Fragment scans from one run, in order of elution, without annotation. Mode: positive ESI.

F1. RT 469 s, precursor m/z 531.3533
strong (>30%): 531.349
medium (5-30%): 426.393 227.199 529.666 529.330 354.338
weak (<5%): 359.197 427.400 277.217 331.176 355.341 133.087 529.473 157.131 233.192 177.118 261.130 228.207

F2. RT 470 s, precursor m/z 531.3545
strong (>30%): 531.352 227.201
medium (5-30%): 354.340
weak (<5%): 228.203 331.173 529.664 528.430 529.336 426.396 529.485 338.342 528.472 497.300 355.338 233.185 333.187 382.364 157.132

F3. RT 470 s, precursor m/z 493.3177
strong (>30%): 493.314 227.200
medium (5-30%): 228.202 490.820
weak (<5%): 419.179 383.153 133.086 152.062 401.167 240.105 177.114 191.127 333.189 229.206 218.096 144.074 171.065 173.156

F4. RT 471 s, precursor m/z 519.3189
strong (>30%): 519.315 227.200
weak (<5%): 228.204 517.367 516.803 196.085 516.311 233.065 133.087 177.110 277.097 262.129 144.076 166.088 218.098 139.049 517.315 174.069 331.165 333.190

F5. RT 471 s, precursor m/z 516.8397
strong (>30%): 227.200
medium (5-30%): 228.203 196.085 514.986 514.656 218.099 515.313 333.190 174.069
weak (<5%): 183.171 144.075 177.109 233.063 229.206 133.086 219.102 240.111 289.165 476.308 321.128 225.180 377.216 207.057

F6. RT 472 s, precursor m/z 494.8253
strong (>30%): 227.201
medium (5-30%): 493.315 228.203 196.084 152.058 174.072 240.109 218.097 377.213 333.188 233.070
weak (<5%): 277.093 199.093 234.071 207.053 318.188 161.065 365.141 189.044 419.230 145.017 144.076 251.080 227.107 173.153 183.177

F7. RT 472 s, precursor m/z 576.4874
strong (>30%): 576.485 382.368
medium (5-30%): 426.395 338.342 470.420 383.368 514.449 427.397 133.086 339.344 558.477
weak (<5%): 573.397 471.425 375.197 320.333 294.319 559.478 428.385 574.858 132.101 455.334 573.692

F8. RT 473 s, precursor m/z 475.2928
strong (>30%): 475.289
medium (5-30%): 227.200 228.204
weak (<5%): 472.277 196.086 472.781 218.098 473.340 377.210 333.189 233.069 240.111 174.068 473.282 296.168 277.093 321.121 283.262 385.209 139.051 133.085 331.171 175.079 318.687 95.085

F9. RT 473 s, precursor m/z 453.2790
strong (>30%): 453.275 227.200
medium (5-30%): 450.267 228.203 450.768 174.072
weak (<5%): 196.084 207.051 451.269 240.114 152.056 277.096 218.099 189.043 229.205 333.186 145.018 234.080 321.126 154.931 161.066 163.028 183.081 318.687 139.049 259.082 350.166 297.167 318.190 233.071 278.097

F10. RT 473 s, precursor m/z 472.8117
strong (>30%): 227.200
medium (5-30%): 196.084 228.203 174.073 218.099 152.059 372.190 207.051 233.068
weak (<5%): 377.219 321.122 189.045 95.086 365.146 284.136 183.074 251.077 240.112 333.189 161.069 340.202 296.178 277.099 318.183 453.209 205.090 306.151 139.054 219.107 450.258

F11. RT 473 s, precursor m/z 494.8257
strong (>30%): 227.200 493.313
medium (5-30%): 228.203 174.073 251.076 189.040 133.087 177.109 233.074 152.058 229.203 218.102 262.124 240.109 453.278

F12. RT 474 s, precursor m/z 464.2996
strong (>30%): 227.200
medium (5-30%): 228.203 268.298 333.191 439.741 462.419
weak (<5%): 365.145 144.071 312.330 431.259 269.308 356.338 145.017 461.300 377.218

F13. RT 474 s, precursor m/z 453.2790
strong (>30%): 453.275 227.200
medium (5-30%): 196.085 450.766 174.072 450.275 218.102 451.272 228.201 369.164 161.064
weak (<5%): 277.094 240.111 251.079 139.051 321.122 189.045 351.150 207.054 145.015 233.065 205.093 152.057 136.920 183.175 234.073 318.177

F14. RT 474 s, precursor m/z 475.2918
strong (>30%): 475.289 227.199
medium (5-30%): 473.341 228.201 472.280 174.070 144.072 326.342 289.081 233.068
weak (<5%): 283.266 370.341 368.322 352.320 472.787 218.099 356.149 326.309 296.161

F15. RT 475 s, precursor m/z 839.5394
strong (>30%): 839.533
weak (<5%): 227.200 228.207 428.259 428.755

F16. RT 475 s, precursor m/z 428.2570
strong (>30%): 428.252 227.199 174.072 196.085 283.261
medium (5-30%): 218.099 161.063 277.094 233.069 240.111 152.059 207.055 328.163 251.080 321.120 139.051 189.042 262.127 365.147 130.044 340.198 296.174 318.186 219.105 228.204 344.314 175.077 284.136 145.016 337.174 163.028 183.077 274.161 303.113 306.153 205.090

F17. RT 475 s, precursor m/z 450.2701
strong (>30%): 227.199 450.269 196.084 152.058 174.071
medium (5-30%): 218.097 233.068 296.171 321.123 240.115 228.198 161.063 139.054 100.990 252.142 197.095 189.046 277.094 207.050 251.077 340.199

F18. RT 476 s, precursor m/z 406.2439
strong (>30%): 406.240 196.083 227.200 174.073 233.069 240.113 218.098
medium (5-30%): 152.059 189.045 277.095 306.151 161.066 262.122 251.079 321.121 365.152 205.093 228.202 100.991 145.015 296.169 139.052 283.263 207.054 197.089 183.076 303.104 318.190 153.066 163.027 315.158 130.044 259.086 252.142 274.158 249.115

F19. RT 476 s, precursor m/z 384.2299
strong (>30%): 384.227 227.200 174.072 196.085 233.069 277.096 152.058 218.099 161.064 251.081 189.044
medium (5-30%): 240.112 145.016 207.054 183.078 139.050 175.080 163.026 321.122 293.143 284.140 197.092 228.203 365.146 130.046 205.091 303.114 153.068 274.160 318.190 340.201 347.139 259.086 100.990 234.071 362.215

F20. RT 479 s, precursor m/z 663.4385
strong (>30%): 663.435
weak (<5%): 463.256 228.203 227.201 340.200

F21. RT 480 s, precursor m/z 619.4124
strong (>30%): 619.406
weak (<5%): 419.225 227.198 228.204

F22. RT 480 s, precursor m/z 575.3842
strong (>30%): 575.379
weak (<5%): 375.199

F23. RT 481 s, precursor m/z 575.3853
strong (>30%): 575.380
weak (<5%): 375.198 227.199

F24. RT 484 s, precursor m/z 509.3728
strong (>30%): 227.199
medium (5-30%): 507.329 228.203
weak (<5%): 133.086 171.059 229.203 177.109

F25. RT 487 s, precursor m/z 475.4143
strong (>30%): 354.336 473.341
medium (5-30%): 355.340
weak (<5%): 289.162 472.794 356.340 310.318

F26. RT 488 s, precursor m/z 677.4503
strong (>30%): 677.443
medium (5-30%): 133.086 291.231 247.205 675.430 165.089 675.751 177.113 661.445
weak (<5%): 477.267 317.251 335.253 149.095 292.231 674.455 673.935

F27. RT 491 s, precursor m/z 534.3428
strong (>30%): 534.339 531.351
medium (5-30%): 532.353 532.455
weak (<5%): 144.078 166.084 333.191 531.992 294.317 133.088 531.832 233.068

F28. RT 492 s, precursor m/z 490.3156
strong (>30%): 490.312
medium (5-30%): 487.318 487.805
weak (<5%): 488.324 144.078 133.086 488.429 333.190 294.315 166.087 177.112 488.807 382.362 377.216 465.297 221.139 289.165 233.067 163.029 134.091 451.206 188.103 189.040

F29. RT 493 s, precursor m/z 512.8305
strong (>30%): 512.827 510.342
medium (5-30%): 333.189

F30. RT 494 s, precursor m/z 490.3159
strong (>30%): 490.312
medium (5-30%): 487.329 488.313 488.364 488.432 487.802 133.083
weak (<5%): 294.319 333.194 487.963 177.111

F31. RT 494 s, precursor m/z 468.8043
strong (>30%): 468.802
medium (5-30%): 466.302 465.797 133.087
weak (<5%): 467.297 385.183 177.112 277.091 333.189

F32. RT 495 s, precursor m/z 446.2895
strong (>30%): 446.286
medium (5-30%): 443.777 444.289 443.286 443.340
weak (<5%): 333.191 133.087 444.777 371.243 177.111 310.314

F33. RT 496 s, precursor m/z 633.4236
strong (>30%): 633.420
medium (5-30%): 631.733 631.401 433.242
weak (<5%): 353.202 177.108 434.246 630.482 630.396 592.367

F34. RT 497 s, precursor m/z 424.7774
strong (>30%): 424.775 385.181 339.221
medium (5-30%): 321.210 422.271 340.227

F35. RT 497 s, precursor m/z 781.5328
strong (>30%): 781.530
weak (<5%): 779.498

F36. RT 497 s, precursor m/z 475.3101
strong (>30%): 475.305 473.348
medium (5-30%): 354.339 472.294 473.300 368.351 415.188 133.088 311.300 472.801
weak (<5%): 177.112

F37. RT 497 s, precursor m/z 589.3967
strong (>30%): 589.394
medium (5-30%): 389.216 177.111 587.417
weak (<5%): 121.067 247.205 133.087 200.138 390.223

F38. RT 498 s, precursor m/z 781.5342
strong (>30%): 781.530
weak (<5%): 779.513

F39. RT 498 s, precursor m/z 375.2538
strong (>30%): 375.251
medium (5-30%): 233.068 277.098 355.222 227.106 251.079 207.053 189.044 245.160 145.016 183.072 139.049 161.066 163.031 355.725
weak (<5%): 276.141 331.222 152.057 321.126

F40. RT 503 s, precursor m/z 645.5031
strong (>30%): 133.085 645.511 177.112 627.468
medium (5-30%): 169.195 257.244 447.253 117.092 221.141 134.089 213.217 643.912 628.471

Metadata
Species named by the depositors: Homo sapiens
Acquired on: maXis
Preparation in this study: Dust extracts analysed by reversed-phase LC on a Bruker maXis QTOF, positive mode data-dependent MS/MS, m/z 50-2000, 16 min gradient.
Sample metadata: health: no asthma; material: child mattress dust
Project: Mattress Dust
Tags: asthma
Repository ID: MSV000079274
